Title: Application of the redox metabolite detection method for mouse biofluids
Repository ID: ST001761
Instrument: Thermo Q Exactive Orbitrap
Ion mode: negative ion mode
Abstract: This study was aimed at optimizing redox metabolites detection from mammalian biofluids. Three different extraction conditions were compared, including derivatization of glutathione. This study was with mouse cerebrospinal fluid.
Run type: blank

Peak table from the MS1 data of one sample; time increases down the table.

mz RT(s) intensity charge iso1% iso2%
239.202 1092 1.5e4 - - -
368.881 1092 1.4e4 - - -
274.925 1092 1.3e4 - - -
187.061 1094 2.3e4 - - -
152.044 1094 1.9e4 - - -
251.165 1094 1.8e4 - - -
254.931 1094 1.6e4 - - -
172.917 1094 1.3e4 - - -
163.040 1094 1.2e4 - - -
143.035 1095 2.2e4 - - -
207.139 1095 2.0e4 - - -
152.984 1095 1.7e4 - - -
312.172 1095 1.3e4 - - -
278.881 1095 1.3e4 - - -
179.989 1095 1.2e4 - - -
356.876 1095 1.2e4 - - -
116.072 1097 1.6e4 - - -
392.835 1097 1.5e4 - - -
313.079 1097 1.4e4 - - -
194.940 1097 1.2e4 - - -
201.077 1097 1.2e4 - - -
139.077 1098 1.8e4 - - -
232.950 1098 1.5e4 - - -
109.030 1098 1.4e4 - - -
180.067 1098 1.3e4 - - -
83.050 1098 1.3e4 - - -
207.103 1098 1.3e4 - - -
97.041 1098 1.3e4 - - -
228.927 1098 1.2e4 - - -
144.067 1100 1.4e4 - - -
239.129 1100 1.2e4 - - -
123.056 1101 2.7e4 - - -
166.023 1101 2.7e4 - - -
352.894 1101 2.0e4 - - -
221.118 1101 1.7e4 - - -
356.875 1101 1.5e4 - - -
136.017 1101 1.4e4 - - -
276.932 1101 1.3e4 - - -
346.878 1101 1.3e4 - - -
343.871 1101 1.3e4 - - -
440.860 1101 1.2e4 - - -
153.056 1101 1.2e4 - - -
130.051 1103 1.8e4 - - -
196.936 1103 1.7e4 - - -
108.022 1103 1.6e4 - - -
225.150 1103 1.3e4 - - -
241.056 1103 1.2e4 - - -
74.025 1104 1.6e4 - - -
254.221 1104 1.6e4 - - -
166.015 1104 1.4e4 - - -
164.035 1104 1.3e4 - - -
157.051 1106 2.5e4 - - -
199.134 1106 2.3e4 - - -
315.058 1106 1.7e4 - - -
94.038 1106 1.5e4 - - -
212.002 1106 1.5e4 - - -
119.035 1106 1.4e4 - - -
431.031 1106 1.4e4 - - -
227.165 1106 1.3e4 - - -
414.858 1106 1.1e4 - - -
127.004 1107 2.4e4 - - -
265.164 1107 2.1e4 - - -
96.960 1107 2.0e4 - - -
225.186 1107 1.5e4 - - -
130.087 1107 1.5e4 - - -
102.064 1107 1.5e4 - - -
316.883 1109 1.7e4 - - -
269.212 1109 1.2e4 - - -
223.077 1110 2.2e4 - - -
153.056 1110 2.0e4 - - -
242.221 1110 1.8e4 - - -
83.014 1110 1.8e4 - - -
183.139 1110 1.6e4 - - -
239.202 1110 1.3e4 - - -
262.153 1110 1.1e4 - - -
256.916 1112 2.5e4 - - -
255.919 1112 2.4e4 - - -
126.020 1112 1.8e4 - - -
236.174 1112 1.8e4 - - -
492.835 1112 1.2e4 - - -
240.950 1112 1.2e4 - - -
148.962 1113 1.8e4 - - -
151.051 1113 1.7e4 - - -
197.958 1113 1.5e4 - - -
192.103 1113 1.5e4 - - -
156.952 1113 1.4e4 - - -
111.028 1113 1.3e4 - - -
313.079 1113 1.3e4 - - -
225.025 1113 1.2e4 - - -
254.931 1113 1.2e4 - - -
223.134 1115 2.8e4 - - -
134.047 1115 2.1e4 - - -
96.988 1115 1.8e4 - - -
169.098 1115 1.8e4 - - -
158.976 1115 1.7e4 - - -
166.066 1115 1.7e4 - - -
227.129 1115 1.6e4 - - -
197.097 1115 1.3e4 - - -
134.973 1116 2.1e4 - - -
139.077 1116 1.8e4 - - -
